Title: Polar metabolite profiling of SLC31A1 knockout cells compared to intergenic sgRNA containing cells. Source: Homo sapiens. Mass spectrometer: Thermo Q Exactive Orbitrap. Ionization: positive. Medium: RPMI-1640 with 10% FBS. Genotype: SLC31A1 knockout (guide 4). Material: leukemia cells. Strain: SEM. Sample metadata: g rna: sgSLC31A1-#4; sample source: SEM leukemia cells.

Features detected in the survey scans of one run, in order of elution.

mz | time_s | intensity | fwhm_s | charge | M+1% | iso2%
176.092 | 822 | 1.1e6 | 31 | 1 | 8 | -
714.725 | 822 | 2.2e5 | 18 | - | - | -
194.102 | 824 | 2.2e5 | 38 | - | - | -
130.086 | 826 | 9.6e5 | 19 | - | - | -
714.808 | 827 | 2.5e5 | 21 | - | - | -
147.113 | 828 | 1.2e6 | 16 | 1 | 7 | -
154.124 | 828 | 2.6e5 | 19 | - | - | -
250.051 | 829 | 5.3e5 | 36 | - | - | -
276.071 | 829 | 5.3e5 | 12 | - | - | -
360.032 | 830 | 2.0e6 | 12 | 1 | 19 | 6
304.066 | 830 | 1.3e6 | 12 | 1 | 13 | -
194.085 | 830 | 9.9e5 | 468 | - | - | -
665.127 | 830 | 6.9e5 | 9 | 1 | 24 | -
425.140 | 830 | 5.9e5 | 12 | 1 | 18 | -
194.045 | 830 | 4.2e5 | 12 | - | - | -
286.055 | 830 | 3.9e5 | 12 | - | - | -
212.056 | 830 | 3.0e5 | 13 | - | - | -
441.134 | 830 | 2.3e5 | 12 | - | - | -
555.146 | 832 | 1.1e6 | 12 | 1 | 20 | -
492.182 | 832 | 3.3e5 | 12 | 1 | 29 | -
90.095 | 832 | 3.0e5 | 19 | - | - | -
258.061 | 832 | 2.8e5 | 14 | - | - | -
189.087 | 833 | 7.4e5 | 33 | - | - | -
203.103 | 833 | 3.1e5 | 107 | - | - | -
279.159 | 833 | 2.2e5 | 398 | - | - | -
275.123 | 835 | 5.0e5 | 74 | - | - | -
243.097 | 848 | 3.5e5 | 60 | - | - | -
317.061 | 849 | 3.4e5 | 11 | - | - | -
158.092 | 850 | 1.9e6 | 8 | - | - | -
175.110 | 853 | 6.0e5 | 8 | - | - | -
130.097 | 854 | 1.2e6 | 7 | - | - | -
277.199 | 854 | 3.4e5 | 398 | - | - | -
305.134 | 856 | 5.7e5 | 20 | - | - | -
176.116 | 857 | 1.8e6 | 20 | 1 | 7 | -
130.097 | 857 | 1.7e6 | 12 | 1 | 6 | 4
184.130 | 857 | 1.0e6 | 19 | - | - | -
116.071 | 857 | 6.1e5 | 21 | - | - | -
327.008 | 857 | 4.1e5 | 474 | - | - | -
183.076 | 857 | 3.8e5 | 44 | - | - | -
136.062 | 857 | 3.5e5 | 61 | - | - | -
168.138 | 857 | 3.2e5 | 357 | - | - | -
157.108 | 857 | 2.5e5 | 20 | - | - | -
197.101 | 857 | 2.5e5 | 15 | - | - | -
161.096 | 857 | 2.3e5 | 392 | - | - | -
70.065 | 859 | 5.0e5 | 18 | - | - | -
386.206 | 859 | 4.3e5 | 18 | 1 | 14 | -
185.118 | 859 | 4.2e5 | 22 | - | - | -
172.133 | 860 | 1.2e6 | 465 | - | - | -
175.129 | 860 | 2.9e5 | 24 | - | - | -
187.131 | 860 | 2.4e5 | 21 | - | - | -
75.075 | 860 | 2.3e5 | 14 | - | - | -
138.105 | 861 | 7.8e5 | 12 | - | - | -
177.123 | 861 | 4.4e5 | 18 | - | - | -
396.214 | 861 | 2.5e5 | 15 | - | - | -
109.101 | 861 | 2.3e5 | 394 | - | - | -
175.182 | 862 | 3.6e5 | 20 | - | - | -
167.104 | 863 | 6.7e5 | 21 | - | - | -
175.113 | 863 | 6.3e5 | 11 | - | - | -
155.107 | 868 | 3.7e5 | 473 | 1 | 11 | -
112.087 | 873 | 2.8e5 | 59 | - | - | -
152.047 | 875 | 1.4e6 | 542 | - | - | -
114.074 | 876 | 4.5e5 | 54 | - | - | -
189.135 | 886 | 5.5e5 | 19 | - | - | -
102.055 | 887 | 1.9e6 | 131 | - | - | -
120.066 | 887 | 1.2e6 | 186 | - | - | -
136.062 | 902 | 2.5e5 | 15 | - | - | -
205.082 | 907 | 6.7e5 | 30 | 1 | 10 | -
136.062 | 908 | 2.2e5 | 11 | - | - | -
152.047 | 922 | 1.3e6 | 17 | - | - | -
257.933 | 933 | 1.6e6 | 19 | - | - | -
284.870 | 933 | 2.2e5 | 19 | - | - | -
337.899 | 935 | 1.2e6 | 15 | - | - | -
262.888 | 935 | 5.3e5 | 19 | - | - | -
342.854 | 935 | 2.6e5 | 17 | - | - | -
212.106 | 938 | 2.4e5 | 83 | - | - | -
152.047 | 948 | 1.3e6 | 38 | - | - | -
162.076 | 956 | 1.6e6 | 107 | - | - | -
136.062 | 958 | 2.1e5 | 38 | - | - | -
212.087 | 962 | 2.7e5 | 150 | - | - | -
212.106 | 966 | 2.3e5 | 36 | - | - | -
176.103 | 990 | 2.7e5 | 42 | - | - | -
102.055 | 999 | 1.4e6 | 23 | - | - | -
117.066 | 1004 | 3.6e5 | 30 | - | - | -
147.076 | 1009 | 1.0e6 | 29 | 1 | 6 | -
102.055 | 1018 | 1.2e6 | 37 | - | - | -
261.121 | 1021 | 4.3e5 | 124 | - | - | -
177.087 | 1023 | 3.5e5 | 40 | - | - | -
152.047 | 1034 | 1.3e6 | 20 | - | - | -
152.047 | 1041 | 1.2e6 | 5 | - | - | -
75.055 | 1043 | 2.4e5 | 31 | - | - | -
143.040 | 1045 | 5.6e5 | 136 | - | - | -
193.095 | 1049 | 2.7e5 | 42 | - | - | -
89.107 | 1051 | 5.8e5 | 78 | - | - | -
374.903 | 1053 | 2.5e5 | 61 | - | - | -
250.051 | 1055 | 7.3e5 | 124 | - | - | -
102.055 | 1056 | 7.5e5 | 10 | - | - | -
72.081 | 1057 | 7.8e5 | 71 | - | - | -
105.066 | 1057 | 5.0e5 | 25 | - | - | -
135.076 | 1058 | 6.6e5 | 25 | 1 | 6 | -
186.944 | 1062 | 2.4e5 | 23 | - | - | -
146.165 | 1065 | 1.4e6 | 52 | - | - | -
152.047 | 1065 | 1.2e6 | 6 | - | - | -
152.047 | 1069 | 1.2e6 | 9 | - | - | -
146.165 | 1071 | 1.4e6 | 42 | - | - | -
316.188 | 1071 | 3.5e5 | 28 | 1 | 22 | -
194.115 | 1073 | 6.4e5 | 14 | - | - | -
128.914 | 1074 | 8.4e5 | 6 | - | - | -
252.025 | 1077 | 3.5e5 | 8 | - | - | -
129.139 | 1077 | 3.4e5 | 64 | - | - | -
234.820 | 1077 | 2.2e5 | 7 | - | - | -
128.938 | 1078 | 5.0e5 | 9 | - | - | -
128.968 | 1078 | 3.5e5 | 15 | - | - | -
235.080 | 1078 | 3.1e5 | 92 | - | - | -
169.949 | 1079 | 6.0e5 | 21 | - | - | -
571.849 | 1079 | 4.7e5 | 20 | - | - | -
717.831 | 1079 | 3.9e5 | 15 | 1 | 52 | -
235.012 | 1079 | 3.1e5 | 24 | - | - | -
885.794 | 1079 | 3.0e5 | 18 | - | - | -
128.947 | 1081 | 1.4e6 | 13 | - | - | -
674.835 | 1081 | 7.8e5 | 11 | - | - | -
784.732 | 1081 | 6.0e5 | 16 | - | - | -
168.938 | 1081 | 2.4e5 | 23 | - | - | -
292.908 | 1081 | 2.4e5 | 29 | - | - | -
781.802 | 1081 | 2.3e5 | 15 | - | - | -
581.837 | 1082 | 1.2e6 | 15 | - | - | -
707.809 | 1082 | 1.1e6 | 14 | - | - | -
833.784 | 1082 | 8.6e5 | 11 | - | - | -
950.736 | 1082 | 5.4e5 | 16 | - | - | -
274.922 | 1082 | 5.2e5 | 16 | - | - | -
340.903 | 1082 | 4.0e5 | 21 | - | - | -
209.972 | 1082 | 4.0e5 | 22 | - | - | -
835.755 | 1082 | 3.9e5 | 11 | - | - | -
626.289 | 1082 | 3.1e5 | 10 | - | - | -
666.320 | 1082 | 3.0e5 | 18 | - | - | -
316.920 | 1082 | 2.9e5 | 23 | - | - | -
728.320 | 1082 | 2.8e5 | 17 | - | - | -
679.270 | 1082 | 2.7e5 | 9 | - | - | -
659.275 | 1082 | 2.7e5 | 15 | - | - | -
157.083 | 1082 | 2.7e5 | 24 | - | - | -
739.312 | 1082 | 2.5e5 | 13 | - | - | -
770.310 | 1082 | 2.3e5 | 15 | - | - | -
906.774 | 1083 | 2.1e6 | 18 | 1 | 15 | -
698.764 | 1083 | 1.5e6 | 17 | 1 | 10 | 16
696.818 | 1083 | 1.5e6 | 13 | - | - | -
612.836 | 1083 | 1.0e6 | 16 | - | - | -
128.961 | 1083 | 8.4e5 | 22 | - | - | -
561.828 | 1083 | 8.0e5 | 17 | - | - | -
519.839 | 1083 | 7.6e5 | 11 | - | - | -
948.764 | 1083 | 7.5e5 | 10 | - | - | -
778.827 | 1083 | 7.0e5 | 20 | - | - | -
234.927 | 1083 | 5.6e5 | 20 | - | - | -
435.855 | 1083 | 4.8e5 | 14 | - | - | -
709.782 | 1083 | 4.4e5 | 10 | - | - | -
910.720 | 1083 | 4.3e5 | 11 | - | - | -
583.810 | 1083 | 4.3e5 | 15 | - | - | -
740.782 | 1083 | 4.2e5 | 14 | - | - | -
855.763 | 1083 | 4.2e5 | 16 | - | - | -
531.832 | 1083 | 4.1e5 | 18 | - | - | -
497.855 | 1083 | 4.0e5 | 18 | - | - | -
979.764 | 1083 | 3.5e5 | 16 | - | - | -
170.950 | 1083 | 3.3e5 | 22 | - | - | -
234.902 | 1083 | 3.3e5 | 21 | - | - | -
466.855 | 1083 | 3.1e5 | 21 | - | - | -
655.329 | 1083 | 3.0e5 | 20 | - | - | -
140.068 | 1083 | 2.8e5 | 28 | - | - | -
572.850 | 1083 | 2.5e5 | 17 | - | - | -
128.933 | 1083 | 2.5e5 | 17 | - | - | -
73.196 | 1083 | 2.5e5 | 14 | - | - | -
753.745 | 1083 | 2.4e5 | 8 | - | - | -
845.775 | 1083 | 2.2e5 | 11 | - | - | -
854.292 | 1083 | 2.2e5 | 13 | - | - | -
354.895 | 1084 | 1.8e6 | 20 | - | - | -
623.827 | 1084 | 1.6e6 | 11 | - | - | -
928.756 | 1084 | 1.5e6 | 14 | 1 | 12 | -
212.033 | 1084 | 1.5e6 | 28 | - | - | -
711.754 | 1084 | 1.3e6 | 15 | 1 | 13 | -
398.884 | 1084 | 1.1e6 | 20 | - | - | -
541.819 | 1084 | 1.1e6 | 16 | - | - | -
804.757 | 1084 | 1.1e6 | 18 | 1 | 19 | -
499.827 | 1084 | 1.1e6 | 14 | - | - | -
694.846 | 1084 | 1.1e6 | 18 | - | - | -
791.791 | 1084 | 1.0e6 | 13 | - | - | -
742.755 | 1084 | 9.9e5 | 16 | - | - | -
539.847 | 1084 | 9.0e5 | 11 | - | - | -
643.837 | 1084 | 8.9e5 | 18 | - | - | -
234.905 | 1084 | 8.6e5 | 22 | - | - | -
895.783 | 1084 | 7.6e5 | 13 | - | - | -
234.908 | 1084 | 7.5e5 | 20 | - | - | -
870.700 | 1084 | 6.9e5 | 8 | - | - | -
886.763 | 1084 | 6.7e5 | 15 | - | - | -
875.773 | 1084 | 6.6e5 | 14 | - | - | -
866.758 | 1084 | 6.4e5 | 15 | - | - | -
959.755 | 1084 | 5.5e5 | 17 | 1 | 40 | -
813.774 | 1084 | 4.7e5 | 17 | - | - | -
793.763 | 1084 | 4.1e5 | 16 | - | - | -
888.737 | 1084 | 3.5e5 | 10 | 1 | 78 | -
559.855 | 1084 | 3.5e5 | 15 | - | - | -
976.664 | 1084 | 3.3e5 | 13 | - | - | -
697.320 | 1084 | 3.2e5 | 17 | - | - | -
848.717 | 1084 | 3.0e5 | 15 | - | - | -
939.747 | 1084 | 2.9e5 | 15 | - | - | -
105.042 | 1084 | 2.9e5 | 18 | - | - | -
686.329 | 1084 | 2.8e5 | 13 | - | - | -
689.772 | 1084 | 2.7e5 | 11 | - | - | -
378.879 | 1084 | 2.7e5 | 22 | - | - | -
750.301 | 1084 | 2.6e5 | 11 | - | - | -
532.833 | 1084 | 2.5e5 | 13 | - | - | -
877.745 | 1084 | 2.4e5 | 6 | - | - | -
823.293 | 1084 | 2.4e5 | 13 | - | - | -
884.792 | 1085 | 1.9e6 | 18 | - | - | -
968.774 | 1085 | 1.6e6 | 13 | 1 | 17 | -
605.792 | 1085 | 1.6e6 | 14 | - | - | -
213.110 | 1085 | 1.4e6 | 22 | - | - | -
780.800 | 1085 | 1.2e6 | 13 | - | - | -
634.818 | 1085 | 1.2e6 | 10 | - | - | -
466.841 | 1085 | 1.1e6 | 13 | - | - | -
625.785 | 1085 | 1.1e6 | 15 | - | - | -
169.980 | 1085 | 1.1e6 | 22 | - | - | -
990.757 | 1085 | 1.0e6 | 16 | - | - | -
610.863 | 1085 | 9.8e5 | 17 | - | - | -
864.783 | 1085 | 9.2e5 | 13 | - | - | -
665.819 | 1085 | 9.1e5 | 17 | 1 | 21 | -
550.838 | 1085 | 8.5e5 | 11 | - | - | -
731.750 | 1085 | 7.7e5 | 15 | - | - | -
718.801 | 1085 | 7.6e5 | 14 | - | - | -
572.804 | 1085 | 7.0e5 | 16 | - | - | -
917.765 | 1085 | 6.9e5 | 13 | - | - | -
667.792 | 1085 | 6.0e5 | 10 | - | - | -
758.817 | 1085 | 5.9e5 | 14 | - | - | -
954.682 | 1085 | 5.7e5 | 15 | - | - | -
84.963 | 1085 | 4.6e5 | 15 | - | - | -
656.801 | 1085 | 4.5e5 | 16 | 2 | 55 | -
932.701 | 1085 | 4.4e5 | 16 | - | - | -
358.918 | 1085 | 4.3e5 | 18 | - | - | -
528.855 | 1085 | 4.2e5 | 11 | - | - | -
817.719 | 1085 | 3.9e5 | 16 | - | - | -
862.809 | 1085 | 3.8e5 | 17 | - | - | -
865.283 | 1085 | 3.5e5 | 10 | - | - | -
751.772 | 1085 | 3.5e5 | 14 | - | - | -
824.764 | 1085 | 3.2e5 | 11 | - | - | -
248.931 | 1085 | 3.0e5 | 16 | - | - | -
606.293 | 1085 | 2.8e5 | 14 | - | - | -
102.974 | 1085 | 2.5e5 | 20 | - | - | -
166.097 | 1085 | 2.3e5 | 22 | - | - | -
773.754 | 1085 | 2.2e5 | 10 | - | - | -
760.791 | 1086 | 1.9e6 | 14 | 1 | 16 | -
782.773 | 1086 | 1.8e6 | 16 | - | - | -
727.819 | 1086 | 1.4e6 | 9 | - | - | -
769.809 | 1086 | 9.8e5 | 16 | - | - | -
826.738 | 1086 | 8.4e5 | 17 | - | - | -
853.791 | 1086 | 8.0e5 | 15 | - | - | -
749.799 | 1086 | 8.0e5 | 14 | - | - | -
645.809 | 1086 | 5.9e5 | 14 | - | - | -
687.799 | 1086 | 5.6e5 | 17 | - | - | -
946.791 | 1086 | 4.5e5 | 17 | - | - | -
549.868 | 1086 | 3.3e5 | 7 | 1 | 58 | -
949.265 | 1086 | 3.0e5 | 11 | - | - | -
897.755 | 1086 | 2.8e5 | 18 | - | - | -
908.745 | 1086 | 2.7e5 | 11 | - | - | -
635.320 | 1086 | 2.4e5 | 10 | - | - | -
590.856 | 1086 | 2.4e5 | 17 | - | - | -
866.723 | 1086 | 2.3e5 | 15 | - | - | -
128.993 | 1087 | 1.7e6 | 23 | - | - | -
128.916 | 1087 | 1.4e6 | 11 | - | - | -
685.827 | 1087 | 1.3e6 | 14 | - | - | -
678.767 | 1087 | 1.1e6 | 15 | - | - | -
844.772 | 1087 | 1.1e6 | 15 | - | - | -
603.819 | 1087 | 8.0e5 | 14 | - | - | -
802.782 | 1087 | 7.2e5 | 13 | - | - | -
274.935 | 1087 | 5.1e5 | 21 | - | - | -
509.849 | 1087 | 5.1e5 | 16 | 1 | 40 | -
937.774 | 1087 | 5.0e5 | 17 | - | - | -
842.800 | 1087 | 4.9e5 | 9 | - | - | -
712.256 | 1087 | 3.6e5 | 11 | - | - | -
762.763 | 1087 | 3.0e5 | 16 | - | - | -
275.034 | 1087 | 2.9e5 | 20 | - | - | -
236.072 | 1087 | 2.7e5 | 20 | - | - | -
356.913 | 1087 | 2.4e5 | 17 | - | - | -
919.737 | 1087 | 2.2e5 | 15 | - | - | -
759.320 | 1087 | 2.2e5 | 13 | - | - | -
811.801 | 1089 | 7.5e5 | 18 | 2 | 50 | -
601.847 | 1089 | 7.0e5 | 17 | - | - | -
413.859 | 1089 | 4.0e5 | 17 | - | - | -
104.008 | 1089 | 3.2e5 | 21 | - | - | -
837.718 | 1089 | 3.1e5 | 20 | - | - | -
781.301 | 1089 | 2.4e5 | 14 | - | - | -
771.781 | 1090 | 5.1e5 | 16 | - | - | -
729.792 | 1090 | 4.5e5 | 15 | - | - | -
477.846 | 1090 | 4.2e5 | 14 | - | - | -
213.146 | 1090 | 3.5e5 | 24 | - | - | -
286.928 | 1090 | 3.2e5 | 29 | - | - | -
526.831 | 1090 | 3.0e5 | 15 | - | - | -
128.969 | 1091 | 3.6e5 | 11 | - | - | -
464.856 | 1091 | 3.5e5 | 17 | - | - | -
128.939 | 1092 | 4.2e5 | 24 | - | - | -
166.975 | 1092 | 4.0e5 | 13 | - | - | -
484.895 | 1093 | 2.6e5 | 29 | - | - | -
140.971 | 1094 | 4.1e5 | 24 | - | - | -
146.925 | 1099 | 6.8e5 | 5 | - | - | -
180.964 | 1099 | 4.2e5 | 38 | - | - | -
136.062 | 1099 | 2.7e5 | 238 | - | - | -
502.812 | 1101 | 3.1e5 | 13 | - | - | -
228.006 | 1101 | 2.3e5 | 9 | - | - | -
334.873 | 1102 | 4.1e5 | 12 | - | - | -
160.901 | 1104 | 1.7e6 | 4 | - | - | -
356.855 | 1104 | 1.3e6 | 13 | - | - | -
396.848 | 1104 | 8.4e5 | 13 | - | - | -
462.820 | 1104 | 5.0e5 | 14 | - | - | -
568.783 | 1104 | 3.1e5 | 11 | - | - | -
119.090 | 1104 | 2.9e5 | 112 | - | - | -
224.912 | 1104 | 2.5e5 | 14 | - | - | -
94.929 | 1105 | 5.5e5 | 5 | - | - | -
418.856 | 1105 | 2.6e5 | 12 | - | - | -
268.902 | 1105 | 2.5e5 | 12 | - | - | -
184.920 | 1106 | 1.6e6 | 14 | - | - | -
162.899 | 1107 | 1.0e6 | 5 | - | - | -
176.875 | 1108 | 8.8e5 | 5 | - | - | -
372.829 | 1108 | 5.9e5 | 12 | - | - | -
412.822 | 1108 | 3.9e5 | 11 | - | - | -
478.794 | 1108 | 2.7e5 | 11 | - | - | -
306.858 | 1110 | 1.1e6 | 13 | - | - | -
266.865 | 1111 | 1.6e6 | 14 | 1 | 2 | 13
494.768 | 1111 | 2.3e5 | 14 | - | - | -
200.894 | 1112 | 8.2e5 | 14 | - | - | -
428.796 | 1112 | 2.4e5 | 30 | - | - | -
388.803 | 1113 | 3.4e5 | 25 | - | - | -
282.839 | 1114 | 9.7e5 | 18 | - | - | -
322.832 | 1114 | 6.8e5 | 22 | - | - | -
338.805 | 1114 | 3.2e5 | 17 | - | - | -
284.837 | 1114 | 2.4e5 | 18 | - | - | -
96.928 | 1116 | 4.0e5 | 16 | - | - | -
243.980 | 1116 | 3.8e5 | 23 | - | - | -
252.049 | 1116 | 3.6e5 | 46 | 1 | 10 | -
216.868 | 1116 | 3.2e5 | 13 | - | - | -
404.777 | 1116 | 2.2e5 | 19 | - | - | -
332.162 | 1117 | 3.2e5 | 47 | 1 | 19 | -
298.813 | 1118 | 3.8e5 | 16 | - | - | -
277.095 | 1118 | 2.3e5 | 32 | 1 | 18 | -
146.165 | 1134 | 1.6e6 | 46 | 1 | 7 | -
152.047 | 1134 | 1.3e6 | 56 | - | - | -
290.884 | 1134 | 7.5e5 | 23 | - | - | -
356.855 | 1134 | 3.5e5 | 22 | - | - | -
396.848 | 1134 | 2.4e5 | 22 | - | - | -
89.107 | 1141 | 3.6e5 | 111 | 1 | 6 | -
234.918 | 1145 | 5.6e5 | 37 | - | - | -
274.910 | 1145 | 4.9e5 | 32 | - | - | -
340.882 | 1145 | 2.3e5 | 25 | - | - | -
146.165 | 1157 | 1.3e6 | 16 | - | - | -
88.076 | 1157 | 1.3e6 | 111 | - | - | -
152.047 | 1158 | 1.2e6 | 18 | - | - | -
172.133 | 1158 | 1.1e6 | 78 | - | - | -
276.195 | 1166 | 1.1e6 | 100 | - | - | -
228.196 | 1168 | 2.4e5 | 96 | - | - | -
296.926 | 1169 | 2.2e5 | 55 | - | - | -
162.076 | 1171 | 5.8e5 | 75 | 1 | 8 | -
152.047 | 1173 | 1.1e6 | 10 | - | - | -
194.118 | 1173 | 3.0e5 | 94 | - | - | -
146.165 | 1174 | 1.3e6 | 5 | - | - | -
155.107 | 1179 | 2.5e5 | 99 | - | - | -
172.133 | 1182 | 1.0e6 | 10 | - | - | -
213.098 | 1183 | 1.8e6 | 92 | - | - | -
146.165 | 1183 | 1.3e6 | 9 | - | - | -
152.047 | 1183 | 1.2e6 | 18 | - | - | -
277.199 | 1183 | 2.2e5 | 92 | - | - | -
172.116 | 1184 | 2.2e5 | 110 | - | - | -
194.085 | 1193 | 5.6e5 | 81 | - | - | -
374.903 | 1193 | 3.2e5 | 47 | - | - | -
190.107 | 1194 | 3.6e5 | 77 | - | - | -
197.017 | 1194 | 2.5e5 | 48 | - | - | -
172.133 | 1195 | 1.0e6 | 13 | 1 | 12 | -
102.055 | 1195 | 5.5e5 | 58 | - | - | -
120.066 | 1195 | 3.7e5 | 55 | - | - | -
241.154 | 1195 | 2.6e5 | 86 | 1 | 15 | -
239.139 | 1196 | 1.5e6 | 78 | - | - | -
104.071 | 1196 | 1.2e6 | 70 | - | - | -
143.040 | 1196 | 7.4e5 | 83 | - | - | -
180.087 | 1196 | 4.3e5 | 77 | - | - | -
214.091 | 1197 | 1.1e6 | 87 | - | - | -
123.040 | 1197 | 5.1e5 | 81 | 1 | 5 | 19
164.067 | 1197 | 3.4e5 | 80 | 1 | 12 | 21
261.121 | 1199 | 3.0e5 | 43 | - | - | -
